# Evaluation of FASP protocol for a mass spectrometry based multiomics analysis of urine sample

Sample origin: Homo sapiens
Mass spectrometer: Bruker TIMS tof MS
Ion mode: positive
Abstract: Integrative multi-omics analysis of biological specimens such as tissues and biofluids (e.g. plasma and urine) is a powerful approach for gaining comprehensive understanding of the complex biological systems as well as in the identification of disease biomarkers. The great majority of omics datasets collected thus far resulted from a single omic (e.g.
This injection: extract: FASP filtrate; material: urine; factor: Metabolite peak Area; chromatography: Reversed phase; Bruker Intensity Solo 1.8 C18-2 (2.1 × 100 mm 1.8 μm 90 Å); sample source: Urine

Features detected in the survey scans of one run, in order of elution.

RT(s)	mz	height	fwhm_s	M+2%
91	675.236	5.0e3	23	-
91	263.993	3.3e3	13	-
91	81.044	2.8e3	9	-
91	267.105	2.6e3	9	-
91	454.149	2.4e3	15	-
91	83.059	2.4e3	6	-
91	229.132	2.2e3	2	-
92	204.139	7.6e3	10	-
92	170.090	6.8e3	10	-
92	166.095	5.9e3	9	-
92	262.100	3.6e3	17	-
92	219.081	3.4e3	10	-
92	224.985	2.3e3	15	-
92	109.074	1.8e3	9	-
92	175.069	2.0e3	12	-
93	194.090	3.3e3	11	-
93	300.115	2.1e3	9	-
93	380.113	2.6e3	18	-
94	143.116	5.4e3	9	-
94	341.097	4.2e3	10	-
94	161.127	3.1e3	9	-
94	318.125	2.5e3	11	-
94	246.141	1.8e3	10	-
95	303.115	2.8e3	7	-
96	247.126	2.1e3	13	-
97	231.094	3.5e3	10	-
97	275.066	1.8e3	13	32
97	256.089	6.6e3	11	-
97	173.089	2.4e3	9	-
98	277.089	7.7e3	10	-
99	203.032	3.1e3	11	-
99	301.146	2.2e3	10	-
101	181.050	7.7e3	10	-
101	482.095	1.7e3	9	-
102	265.082	4.9e3	12	-
102	378.109	2.2e3	14	-
102	163.040	1.7e3	8	-
102	56.049	4.0e3	31	-
102	257.109	3.1e3	13	-
102	130.084	3.0e3	6	-
102	98.095	2.6e3	6	-
102	67.053	2.0e3	6	-
103	175.142	4.2e3	10	-
104	286.136	3.0e3	9	-
104	199.141	2.5e3	3	-
104	126.089	4.0e3	11	-
104	69.033	3.6e3	13	-
104	73.027	2.6e3	17	-
104	258.105	2.6e3	13	-
105	189.121	6.8e3	10	-
106	158.079	6.5e3	7	-
107	200.100	7.2e3	9	-
107	251.110	4.4e3	8	-
107	175.116	2.8e3	9	-
107	157.095	2.4e3	9	-
107	291.102	2.5e3	7	-
108	219.131	5.9e3	9	-
108	110.070	4.1e3	8	-
108	100.074	3.1e3	9	-
108	212.002	5.1e3	13	-
108	223.116	4.1e3	8	-
109	283.037	8.4e3	10	14
109	243.142	7.1e3	9	-
109	152.054	2.0e3	9	-
110	485.130	6.2e3	9	13
110	375.048	3.4e3	21	-
110	330.116	2.6e3	9	-
110	342.136	2.4e3	11	-
111	353.067	5.8e3	13	-
111	158.115	4.2e3	9	-
111	241.126	3.3e3	9	-
111	57.033	3.2e3	13	-
111	177.037	9.0e3	10	-
111	269.070	7.6e3	10	7
111	229.079	3.4e3	12	-
111	238.090	2.6e3	8	-
111	305.130	2.5e3	9	-
111	282.060	2.0e3	8	-
112	247.089	6.1e3	11	-
112	115.048	7.0e3	11	-
112	211.067	6.4e3	10	-
112	189.084	6.2e3	13	-
112	130.048	3.4e3	12	-
112	370.093	2.9e3	13	-
112	316.099	2.6e3	10	-
114	254.085	6.9e3	13	-
114	246.077	5.0e3	13	-
115	262.100	3.7e3	10	-
115	148.037	2.2e3	13	-
115	38.963	2.8e3	16	-
115	55.017	2.7e3	11	-
116	80.049	3.0e3	6	-
116	377.092	2.1e3	11	-
116	68.049	9.6e3	12	-
116	125.033	6.1e3	14	-
116	84.043	5.6e3	10	-
116	167.043	5.3e3	11	-
116	82.028	4.0e3	9	-
116	54.033	2.9e3	11	-
116	53.038	2.3e3	9	-
